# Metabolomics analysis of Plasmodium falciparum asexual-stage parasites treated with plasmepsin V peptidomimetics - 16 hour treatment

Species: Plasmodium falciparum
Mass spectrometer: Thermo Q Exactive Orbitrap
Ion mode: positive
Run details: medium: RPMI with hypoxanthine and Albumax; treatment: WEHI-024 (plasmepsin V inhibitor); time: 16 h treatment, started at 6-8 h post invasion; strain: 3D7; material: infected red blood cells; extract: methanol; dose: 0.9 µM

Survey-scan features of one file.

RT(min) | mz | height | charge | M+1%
8.12 | 696.815 | 8.5e4 | - | -
8.12 | 128.935 | 7.3e4 | - | -
8.12 | 453.277 | 7.2e4 | - | -
8.12 | 780.804 | 6.8e4 | - | -
8.12 | 549.868 | 5.7e4 | - | -
8.12 | 277.730 | 4.8e4 | - | -
8.13 | 508.846 | 1.9e5 | - | -
8.13 | 233.157 | 1.4e5 | - | -
8.13 | 250.118 | 1.1e5 | - | -
8.13 | 128.969 | 7.8e4 | - | -
8.13 | 1063.748 | 5.6e4 | - | -
8.13 | 695.850 | 5.3e4 | - | -
8.13 | 249.205 | 4.9e4 | - | -
8.13 | 190.107 | 4.1e4 | - | -
8.16 | 822.792 | 1.6e5 | - | -
8.16 | 927.285 | 5.9e4 | - | -
8.16 | 783.568 | 4.0e4 | - | -
8.18 | 906.773 | 1.1e5 | - | -
8.18 | 1021.756 | 7.8e4 | - | -
8.18 | 266.063 | 5.0e4 | - | -
8.19 | 269.126 | 1.2e5 | - | -
8.19 | 112.087 | 9.7e4 | - | -
8.19 | 244.081 | 8.0e4 | - | -
8.19 | 169.949 | 5.7e4 | - | -
8.19 | 173.080 | 5.7e4 | - | -
8.19 | 675.337 | 5.2e4 | - | -
8.19 | 403.884 | 4.1e4 | - | -
8.19 | 838.681 | 3.8e4 | - | -
8.21 | 884.792 | 3.6e5 | - | -
8.21 | 873.800 | 1.4e5 | - | -
8.21 | 530.828 | 1.2e5 | - | -
8.21 | 130.958 | 9.2e4 | - | -
8.21 | 264.142 | 7.5e4 | - | -
8.21 | 748.329 | 5.9e4 | - | -
8.21 | 162.040 | 4.7e4 | - | -
8.21 | 143.073 | 4.6e4 | - | -
8.23 | 579.864 | 1.3e5 | - | -
8.23 | 393.864 | 8.6e4 | - | -
8.23 | 244.263 | 6.1e4 | - | -
8.23 | 124.087 | 5.7e4 | - | -
8.23 | 199.169 | 5.6e4 | - | -
8.23 | 365.206 | 4.7e4 | - | -
8.23 | 393.311 | 4.6e4 | - | -
8.23 | 841.712 | 3.9e4 | - | -
8.24 | 118.065 | 1.1e5 | - | -
8.24 | 990.754 | 8.7e4 | - | -
8.24 | 130.065 | 8.4e4 | - | -
8.24 | 128.943 | 7.2e4 | - | -
8.24 | 194.084 | 6.5e4 | - | -
8.24 | 193.142 | 5.0e4 | - | -
8.24 | 172.116 | 5.0e4 | - | -
8.24 | 475.873 | 5.0e4 | - | -
8.24 | 1011.266 | 4.7e4 | - | -
8.26 | 842.800 | 1.8e5 | - | -
8.26 | 926.784 | 1.7e5 | 1 | 27
8.26 | 144.080 | 1.4e5 | - | -
8.26 | 114.055 | 1.3e5 | - | -
8.26 | 400.243 | 1.1e5 | - | -
8.26 | 592.798 | 7.9e4 | - | -
8.26 | 782.566 | 7.3e4 | - | -
8.26 | 1032.752 | 4.9e4 | - | -
8.27 | 239.089 | 7.2e4 | - | -
8.27 | 464.834 | 6.4e4 | - | -
8.27 | 170.060 | 5.9e4 | - | -
8.27 | 132.965 | 4.4e4 | - | -
8.27 | 1053.760 | 3.8e4 | - | -
8.29 | 621.855 | 1.9e5 | - | -
8.29 | 747.828 | 1.7e5 | - | -
8.29 | 146.060 | 9.8e4 | - | -
8.29 | 128.963 | 7.4e4 | - | -
8.29 | 453.409 | 6.7e4 | - | -
8.29 | 1242.703 | 4.8e4 | - | -
8.29 | 832.311 | 4.6e4 | - | -
8.29 | 749.800 | 4.2e4 | - | -
8.30 | 769.809 | 1.3e5 | - | -
8.30 | 643.838 | 1.2e5 | - | -
8.30 | 1189.720 | 7.2e4 | - | -
8.30 | 319.903 | 6.9e4 | - | -
8.30 | 1125.747 | 5.5e4 | - | -
8.30 | 928.755 | 5.4e4 | - | -
8.30 | 517.865 | 4.3e4 | - | -
8.30 | 128.973 | 4.1e4 | - | -
8.30 | 274.898 | 3.7e4 | - | -
8.32 | 1220.720 | 9.9e4 | - | -
8.32 | 864.784 | 7.6e4 | - | -
8.32 | 979.763 | 7.0e4 | - | -
8.32 | 948.768 | 6.5e4 | - | -
8.32 | 759.320 | 5.1e4 | - | -
8.34 | 658.773 | 1.3e5 | - | -
8.35 | 614.809 | 1.0e5 | - | -
8.35 | 841.712 | 4.9e4 | - | -
8.35 | 207.124 | 4.2e4 | - | -
8.37 | 236.922 | 5.1e4 | - | -
8.38 | 836.668 | 4.0e4 | - | -
8.40 | 276.180 | 1.4e5 | 1 | 13
8.40 | 669.436 | 8.2e4 | - | -
8.40 | 128.943 | 7.4e4 | - | -
8.40 | 1147.728 | 4.3e4 | - | -
8.41 | 365.126 | 5.3e4 | - | -
8.41 | 227.152 | 4.7e4 | - | -
